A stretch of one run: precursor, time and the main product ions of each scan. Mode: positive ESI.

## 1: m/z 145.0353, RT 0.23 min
59.941/7, 75.936/3, 84.960/17, 97.008/8, 100.024/5, 100.967/3, 102.970/5, 105.003/4, 115.954/3, 117.970/5, 118.967/3, 120.981/3, 121.966/3, 122.019/100, 128.019/14, 132.957/4, 133.965/3, 145.035/5

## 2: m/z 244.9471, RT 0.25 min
67.083/4, 91.032/4, 221.908/12, 221.931/100, 239.943/12, 244.949/10

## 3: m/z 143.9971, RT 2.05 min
56.965/3, 78.997/2, 79.018/7, 84.960/47, 88.023/6, 97.008/11, 102.970/12, 104.009/2, 120.024/13, 120.981/6, 121.966/8, 122.019/100

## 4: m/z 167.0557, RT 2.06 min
84.960/100, 102.970/23, 107.086/2, 109.065/3, 120.981/11, 121.101/3, 125.987/4, 131.974/3, 143.997/7, 149.024/7, 149.045/7, 151.024/2, 167.056/40

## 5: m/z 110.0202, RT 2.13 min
67.055/4, 68.995/3, 69.934/2, 72.937/3, 77.999/5, 79.055/3, 81.070/5, 86.007/3, 87.004/100, 88.004/5, 96.009/15, 97.010/4, 110.021/3

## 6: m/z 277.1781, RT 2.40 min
55.070/4, 57.071/4, 58.906/4, 82.996/5, 86.949/5, 90.977/5, 213.923/21, 231.932/6, 235.169/8, 236.939/7, 244.860/6, 253.877/6, 277.178/100

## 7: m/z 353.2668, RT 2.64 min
95.016/17, 131.838/7, 153.069/7, 313.290/8, 353.266/100

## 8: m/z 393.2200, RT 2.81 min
51.009/5, 89.060/6, 96.058/6, 149.024/7, 150.027/7, 307.136/18, 309.152/32, 327.162/18, 329.177/100, 330.181/8, 347.188/53, 350.179/6, 352.193/12

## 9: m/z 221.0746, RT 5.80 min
53.036/4, 103.001/7, 113.964/10, 128.951/10, 130.899/6, 131.975/8, 156.971/11, 164.040/8, 177.048/8, 179.093/8, 221.075/100

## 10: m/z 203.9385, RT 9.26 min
51.425/6, 51.432/5, 60.709/6, 68.539/7, 73.717/6, 185.928/28, 203.938/100

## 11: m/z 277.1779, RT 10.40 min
77.034/6, 81.106/6, 81.112/6, 213.923/25, 215.903/10, 244.859/7, 253.882/7, 272.855/8, 277.178/100

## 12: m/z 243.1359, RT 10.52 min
195.871/6, 200.859/5, 243.136/100

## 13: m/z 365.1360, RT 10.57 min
58.974/5, 91.867/8, 127.916/8, 365.137/100

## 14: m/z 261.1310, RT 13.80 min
58.066/4, 90.977/3, 91.866/4, 107.967/13, 149.024/5, 261.131/100

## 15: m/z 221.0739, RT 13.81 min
72.938/6, 91.093/5, 113.964/9, 115.900/5, 128.951/9, 131.975/10, 138.959/6, 146.962/10, 155.044/5, 155.986/8, 156.969/12, 164.040/12, 221.074/100

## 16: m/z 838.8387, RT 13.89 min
90.977/43, 158.964/43, 226.952/100, 234.106/4, 362.926/15, 430.915/9

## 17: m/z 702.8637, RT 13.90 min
90.977/52, 121.077/2, 158.964/60, 216.922/2, 222.994/2, 226.952/100, 242.930/2, 294.938/3, 362.926/10

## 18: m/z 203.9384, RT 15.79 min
84.960/14, 95.987/8, 126.114/7, 185.927/18, 203.938/100

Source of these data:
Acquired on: Q Exactive
Study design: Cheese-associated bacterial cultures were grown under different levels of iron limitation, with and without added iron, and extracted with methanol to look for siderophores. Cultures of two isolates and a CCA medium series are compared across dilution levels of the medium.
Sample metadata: run type: blank
Project: Cheese culture extracts 20190516
Repository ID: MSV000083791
